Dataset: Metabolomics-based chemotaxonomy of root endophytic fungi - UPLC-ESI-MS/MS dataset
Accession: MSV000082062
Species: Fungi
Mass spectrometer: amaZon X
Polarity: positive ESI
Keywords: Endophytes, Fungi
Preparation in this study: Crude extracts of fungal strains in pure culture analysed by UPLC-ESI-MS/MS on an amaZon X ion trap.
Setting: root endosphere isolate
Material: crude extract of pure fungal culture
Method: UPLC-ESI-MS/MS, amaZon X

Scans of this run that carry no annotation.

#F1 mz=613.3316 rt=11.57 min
237.1155|13
254.2719|33
282.8345|12
283.1212|12
295.0219|19
309.9589|17
311.1481|22
316.1155|21
334.1155|30
355.0549|13
357.1468|25
358.7399|15
368.2718|20
369.1780|24
377.1465|20
398.0218|13
398.9906|33
409.2090|19
414.4076|14
453.0528|19
465.0680|16
471.2096|17
502.2776|11
527.1161|11
528.9595|26
530.9023|16
531.9506|52
532.1431|32
533.1335|22
533.3320|27
553.0897|18
580.2093|14
593.0848|16
593.8657|15
594.8966|17
597.1180|100

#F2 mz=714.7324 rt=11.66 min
640.3635|51
641.3458|23
666.4120|5
695.6050|4
696.4053|100
696.9260|5
697.3370|33

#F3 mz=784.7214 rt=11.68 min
354.0728|54
386.8670|34
484.1579|57
501.2645|100
502.0818|40
503.3090|45
525.1234|39
527.1868|73
528.2514|84
529.0745|35
530.2205|55
557.2831|35
569.2406|36
598.2638|63
599.3839|55
600.4158|46
612.3620|40
696.1763|45
701.1699|65
701.3900|49
702.2351|40
735.2122|62
736.2516|41
737.2728|34
738.1857|41
738.4692|47
753.2382|40
754.1313|41
765.1782|46
765.3887|88
765.6276|51
766.2502|77
766.6731|46
767.5687|48
769.3999|69
782.5977|36

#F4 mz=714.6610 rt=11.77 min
314.2283|5
393.1677|6
631.0151|6
632.4449|7
639.8717|5
640.3569|40
641.3452|23
694.7407|4
695.3207|7
695.6899|7
696.4064|100
697.2744|22
697.4438|6
698.4249|4

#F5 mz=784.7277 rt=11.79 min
318.0887|14
318.9616|8
338.1143|15
394.0580|9
414.0576|20
464.2222|9
467.0493|11
482.3530|29
483.2811|11
484.2855|100
485.3336|50
489.2718|9
501.1815|18
502.2131|9
503.2616|9
526.2949|54
527.1859|35
528.2054|16
529.2208|22
573.3655|11
577.3878|8
599.3130|8
613.3537|16
638.3967|9
641.4548|12
658.5822|9
702.2844|9
736.3458|12
746.6697|28
764.5990|79
765.4025|23
765.6539|28
766.5567|44
767.1631|8
767.6265|18
768.2332|17

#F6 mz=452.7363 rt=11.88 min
184.1486|24
185.0845|7
240.9587|7
284.1154|9
310.2185|19
310.3586|4
312.1651|100
312.3100|36
313.3752|19
326.2082|6
390.2719|16

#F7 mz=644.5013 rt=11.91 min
238.9281|19
274.0846|15
325.3655|34
328.8869|13
371.0232|18
394.8960|19
402.9907|68
409.9280|25
424.4896|13
456.1154|39
460.7399|17
464.9910|31
469.1777|28
479.0220|40
489.0218|27
492.9593|18
497.0231|54
544.2104|21
557.1196|19
561.0415|27
561.2814|22
561.9594|26
566.5215|34
571.1156|19
574.2212|21
576.2087|17
577.4906|44
579.9327|40
589.5216|18
598.0531|31
624.5895|13
625.2712|41
626.1750|100
627.1176|20
628.4260|19
629.9590|23

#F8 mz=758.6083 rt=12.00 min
249.9909|33
311.0768|36
366.8635|46
445.0490|59
463.1477|50
475.2713|30
479.1313|74
479.9947|40
503.0251|30
507.1467|28
508.0535|40
514.9911|40
529.3375|38
577.3705|61
585.4594|67
599.1161|34
617.3983|57
645.3522|38
669.5220|41
676.9283|67
692.4594|58
696.3348|54
701.4906|38
711.4059|48
712.5848|31
713.4655|32
714.1968|44
715.4907|37
721.4326|35
725.5533|39
727.2275|85
739.1940|53
739.5546|100
739.6760|49
740.3227|58
756.6547|57

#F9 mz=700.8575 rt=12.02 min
282.0759|7
634.3821|6
664.5278|11
665.5211|9
682.5923|100
683.6010|43
684.5541|5

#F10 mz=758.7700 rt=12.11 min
263.9282|17
267.0383|31
283.0614|100
287.8655|19
320.9905|17
323.0216|21
327.1178|25
330.9282|30
333.3655|25
346.9282|27
355.0842|20
359.0541|19
376.9904|19
379.0845|23
392.7725|35
416.9906|25
420.2095|29
429.1526|20
435.8658|22
477.1338|19
479.0253|22
492.8688|31
502.1894|47
514.2724|22
573.3624|26
595.3656|19
619.4767|31
646.3994|32
666.4742|18
669.4379|24
677.3353|33
687.2718|22
713.3021|33
714.6478|27
740.4874|85
742.4910|34

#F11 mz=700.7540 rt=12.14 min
282.1388|4
664.6498|18
665.6814|7
682.5646|100
683.6098|40
684.5917|8

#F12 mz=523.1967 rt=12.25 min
177.0045|39
197.9730|26
253.9278|58
284.1164|39
310.8928|8
314.9621|49
315.2991|100
316.1046|92
316.2664|37
356.9313|52
385.8043|11
410.2357|10
417.9494|4
435.9631|14
441.0488|65
441.3786|20
441.8561|89
452.0847|6
505.2666|9
507.4903|28

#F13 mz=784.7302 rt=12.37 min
309.2169|38
319.0609|36
339.0928|28
371.0879|34
390.9460|38
444.9986|23
462.1780|35
463.1780|32
480.2104|29
490.1978|58
499.2302|45
501.1021|100
502.2625|46
503.2300|38
517.1155|27
525.2296|36
526.9998|35
527.2505|69
528.2051|22
529.2203|98
547.1274|24
551.3979|37
557.0844|30
597.3959|24
599.3887|53
613.3145|49
614.4097|30
642.6201|25
701.3379|28
716.7548|37
722.4189|36
764.7878|54
765.5867|32
766.5337|73
767.2046|29
767.6873|69

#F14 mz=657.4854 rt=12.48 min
207.9293|15
233.8970|23
249.0334|10
264.0621|16
265.0607|11
283.0057|9
300.8035|14
319.0076|100
320.0138|22
330.3762|9
339.1158|10
356.9905|10
375.1476|84
377.0530|13
402.1518|13
438.9908|10
442.2093|16
472.1152|16
488.1806|13
504.9755|10
513.1783|18
531.3992|11
574.0250|79
574.9525|80
576.1964|19
577.1697|37
589.1349|16
590.2881|12
597.3342|10
622.4594|9
634.7408|19
636.7721|10
637.6968|17
638.2121|13
638.4072|18
639.6151|16

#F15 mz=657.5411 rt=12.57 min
226.9905|14
319.0777|100
320.1605|31
351.1789|9
354.1780|14
363.0145|17
364.0760|10
369.0212|9
375.0305|34
376.0955|36
377.1156|14
443.9906|18
447.1826|22
455.2094|9
466.2723|13
473.0843|35
475.1148|10
485.0219|26
532.1779|18
569.2725|10
574.9592|12
577.2548|18
579.0697|12
587.1195|23
591.5533|17
597.1781|12
603.6173|16
610.4289|30
638.1158|9
638.6135|64
638.8458|10
639.3963|44
639.9552|17
640.2184|11
641.1466|13
641.5074|27

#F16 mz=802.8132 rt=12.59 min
463.1728|100
464.1737|31
465.2280|6
525.2875|28
526.3223|8
661.4269|12
662.4092|7
676.4286|4

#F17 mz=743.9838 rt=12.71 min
355.0650|5
357.0849|5
463.0786|100
464.0651|23
727.5032|20

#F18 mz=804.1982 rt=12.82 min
366.9977|6
465.1783|100
466.1588|37
467.1906|8
525.2009|14
621.3977|5

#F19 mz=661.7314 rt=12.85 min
246.9593|11
252.2094|10
260.9905|18
333.0843|11
339.0216|9
349.0771|20
352.1154|9
357.0842|21
370.3029|12
378.1332|11
380.1265|100
380.9611|9
391.4280|10
405.0461|20
408.9935|11
419.0930|31
433.0376|18
436.9530|8
438.3031|9
447.2737|12
468.9018|12
484.1162|10
495.1148|61
509.3455|9
531.3217|17
532.1868|14
551.1356|55
551.6503|13
562.4579|12
601.4091|10
607.3573|43
617.4682|11
628.2751|10
634.1780|9
643.4087|22
644.4980|19

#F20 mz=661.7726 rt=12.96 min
283.1472|13
333.0491|16
339.9280|11
352.7725|11
378.0066|24
380.0759|42
386.9277|15
404.9918|30
436.3970|9
464.0845|11
489.0576|27
490.1156|18
495.0991|49
510.2717|14
529.3337|8
531.4907|12
543.2406|22
545.2482|16
550.3027|12
551.1589|100
553.8344|12
560.3657|9
570.1156|14
579.6105|29
598.0846|6
603.3032|15
605.1782|11
605.7770|10
607.2380|23
614.8973|28
617.2410|17
626.3033|11
642.4144|13
642.6398|15
643.2859|18
644.6250|9

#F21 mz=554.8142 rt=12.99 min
181.0217|6
265.0530|27
270.2012|43
271.2408|8
283.0722|41
297.1307|26
298.0685|20
298.1736|5
299.1779|12
311.0961|100
311.9009|13
312.1006|34
371.0839|4
375.7722|5
380.8054|21
392.9901|8
431.9277|9
442.8655|7
490.2094|15
508.1766|6
514.4909|6
535.4911|22
536.4730|12
536.7825|5
538.2687|10
540.2077|19

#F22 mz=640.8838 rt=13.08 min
255.0472|11
258.7413|5
283.1234|100
284.1163|20

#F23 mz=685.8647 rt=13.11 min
282.1394|13
648.5992|6
666.6332|100
667.5840|43
668.5439|30
669.4886|12

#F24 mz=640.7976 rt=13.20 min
195.8971|10
219.9583|6
247.9278|4
255.0810|25
267.1462|6
270.1470|8
283.0681|100
283.1887|21
284.1922|21
302.9909|13
311.1589|8
345.3031|19
355.0530|4
370.0218|11
371.1739|13
391.0220|8
455.1152|9
467.1337|9
491.1777|7
509.1485|6
511.3661|6
513.1586|14
514.1779|7
553.0676|7
554.9913|9
559.2114|9
565.2727|17
578.3993|4
580.7090|10
594.9285|13
595.3996|6
595.8071|9
622.4791|15
623.3967|6
623.6552|4
624.3917|30

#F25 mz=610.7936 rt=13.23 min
254.8655|12
269.0847|20
277.0840|14
283.2047|91
298.1781|10
300.0277|23
308.9280|23
311.0573|16
312.1644|15
319.8349|11
354.1637|100
355.1890|45
367.2403|13
385.2720|13
390.9593|11
406.2406|20
456.2094|18
467.1465|26
485.1469|13
507.1775|15
527.1384|37
528.1588|38
529.1486|47
529.2483|19
530.1764|10
531.2094|30
537.2415|15
551.2727|17
563.3344|13
575.3265|13
576.2623|52
584.4283|25
592.3673|23
593.3029|24
594.4736|29
595.1155|36

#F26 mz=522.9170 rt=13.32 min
215.0563|4
256.0860|6
268.2200|10
270.2566|92
271.2723|10
296.1323|6
298.1816|100
299.1177|11
411.0218|5

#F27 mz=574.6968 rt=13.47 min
221.0853|6
259.0894|16
276.0395|19
276.1731|4
280.1203|28
281.3178|7
294.0669|9
297.9922|5
336.2304|8
340.1863|6
344.0845|8
376.1157|11
513.3363|5
526.3132|5
538.3634|66
538.5364|10
539.1677|10
539.4874|25
556.3673|100
557.4744|24
558.4134|8

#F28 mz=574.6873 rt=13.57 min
243.1778|6
258.8085|8
259.0804|6
263.0218|6
276.2242|25
280.0569|14
294.0526|4
340.0532|6
362.2086|5
366.2413|17
375.9624|7
394.0473|9
395.0180|6
456.2093|6
458.3969|7
480.2764|5
510.2406|4
511.3658|5
527.3253|12
538.4114|84
539.3655|23
556.3333|100
556.6009|14
557.4052|53

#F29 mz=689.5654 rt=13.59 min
311.9594|18
321.0847|18
336.8700|15
375.1780|33
389.2405|17
392.1273|16
404.9938|22
407.1665|39
440.9129|24
468.8661|19
503.3092|24
507.1644|75
507.2997|15
508.1783|22
509.2549|43
516.0703|18
516.3085|21
517.3595|30
518.3342|19
519.2721|20
537.3973|17
547.2253|37
560.2404|17
600.5215|16
601.2418|25
607.3024|79
608.2693|100
609.1583|15
617.1777|20
620.5158|27
643.3666|21
669.5843|23
670.6104|31
672.3755|21
673.5535|20
687.4154|16

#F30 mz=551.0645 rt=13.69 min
188.8077|10
230.2095|5
264.8343|7
283.9908|16
284.7766|9
296.1780|11
298.1620|100
299.2281|75
313.1463|7
329.1394|6
350.0217|4
378.0860|7
392.8407|7
393.0446|21
393.4641|9
466.9595|5
521.3346|9

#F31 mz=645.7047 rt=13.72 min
248.9833|77
250.1467|20
283.0214|15
308.9279|28
311.2093|43
332.8041|58
361.9906|16
380.9252|46
387.0147|56
391.0223|38
418.0212|17
431.0843|14
446.9908|15
449.9905|52
463.0243|100
463.1755|41
475.1777|27
483.0534|21
500.3053|21
507.1780|15
519.1279|74
519.3125|14
520.0526|41
532.0555|17
559.0257|40
560.5217|26
562.6159|23
564.9642|21
566.2419|19
566.9598|29
599.3673|28
601.2722|38
611.4592|22
627.4282|13
628.6501|21
629.5056|74

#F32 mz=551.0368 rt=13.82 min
281.9599|6
296.0840|7
298.2227|100
299.1945|13
327.1157|20
351.0843|8
378.3023|5
379.0219|8
491.1641|8

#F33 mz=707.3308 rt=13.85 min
312.8656|12
408.1780|13
422.9594|9
449.1530|17
451.0890|12
454.2736|12
478.1467|9
480.3342|14
486.1465|8
506.2291|9
509.1155|12
519.3031|10
525.0236|8
532.2109|19
533.2919|15
541.1781|11
555.3350|9
564.4152|9
606.9094|38
607.3184|45
608.7717|14
619.3462|8
623.3096|16
624.0297|15
624.9982|24
625.9149|41
626.2038|100
626.3355|20
645.3029|9
659.4589|9
662.3655|18
663.3690|59
664.5533|10
686.6783|8
705.2895|23
705.5176|89

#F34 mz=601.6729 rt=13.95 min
282.2353|38
287.1777|18
325.1160|7
348.0843|35
348.9937|70
372.1155|14
414.8972|15
447.0839|14
451.2405|34
517.8983|10
521.3030|13
543.1791|25
565.3830|31
566.3671|40
568.1470|12
582.4277|100
582.8176|48
583.2448|23
583.4728|59
584.1484|13
584.4064|6

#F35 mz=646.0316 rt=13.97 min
229.0874|32
241.8968|33
265.8348|22
272.0531|35
287.8809|17
288.8336|12
304.9280|22
312.0533|14
316.0213|21
346.9596|15
353.0845|16
358.0220|14
360.2119|12
367.0841|21
368.1471|30
422.9907|46
433.1255|54
436.1481|51
447.2719|42
459.2129|17
460.9596|42
479.2106|50
485.3032|27
495.0532|13
521.4268|10
533.5220|39
559.2717|35
563.1289|100
565.2247|41
600.2097|33
603.4283|24
626.1155|31
626.4081|15
627.3185|48
629.6144|14
644.4175|61

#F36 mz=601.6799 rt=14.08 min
226.9592|9
282.1833|12
374.2093|12
414.9058|10
421.2861|4
423.3035|13
511.2718|5
521.1163|8
524.0234|12
535.1464|4
540.4282|4
554.3062|6
564.4825|44
565.2101|10
565.4620|19
582.4188|100
583.4252|38
584.4274|18

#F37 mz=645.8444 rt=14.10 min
252.8653|46
310.8691|81
311.0219|20
317.0531|98
330.8968|71
336.2718|39
344.9280|55
360.2087|24
361.0533|52
365.1468|41
370.9905|52
417.2093|33
422.9539|26
463.0529|41
464.0526|24
488.1784|44
489.1234|67
500.3655|56
501.1465|40
511.1787|88
515.3641|22
523.1195|41
531.1779|66
545.3348|41
559.3024|43
562.7100|50
563.1749|65
565.0971|48
567.1476|38
600.3696|100
600.5206|26
603.3652|36
610.4910|40
626.3357|41
627.2850|80
629.3732|54

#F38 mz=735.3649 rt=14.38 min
385.0966|27
386.1554|9
501.1813|100
502.1733|59
503.1664|8
503.3982|6
504.2825|6
515.0774|5
517.1852|9
519.2496|66
520.1521|37
521.2188|6
533.1763|4
534.1533|8
652.5662|6
653.3035|97
654.2554|67
654.9675|6
655.3748|14
731.6697|4
733.5250|19

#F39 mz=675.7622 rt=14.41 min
262.8966|11
284.8789|33
297.9594|23
328.9279|12
369.9280|13
388.8519|30
390.0145|28
391.2090|19
393.2555|15
395.0903|10
412.0533|11
419.0269|39
429.0843|19
449.1161|15
453.4280|16
475.2720|9
505.3035|14
533.1636|21
541.1606|100
543.2233|11
546.2649|16
547.3038|18
549.9912|9
555.2272|73
556.3345|11
567.2403|10
576.5524|14
593.4182|13
595.3357|34
614.4277|16
615.3031|11
629.4283|15
633.1164|9
657.2576|9
657.6787|29
658.3512|45

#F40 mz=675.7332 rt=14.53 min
283.0216|71
294.0206|13
315.9907|46
335.9903|32
394.1151|29
405.0533|44
436.1102|9
447.3076|21
461.0531|62
481.1940|19
501.9948|96
510.2092|14
532.3337|39
541.2095|57
542.3018|15
555.0847|30
555.3386|26
555.5261|34
556.2415|55
558.1087|18
562.3416|26
563.3345|57
591.4910|14
592.2413|40
592.6281|33
593.3663|100
604.5223|19
617.3638|13
629.2429|36
631.3409|92
632.3059|26
633.4593|35
640.5223|45
656.5845|41
658.2413|28
659.7364|17
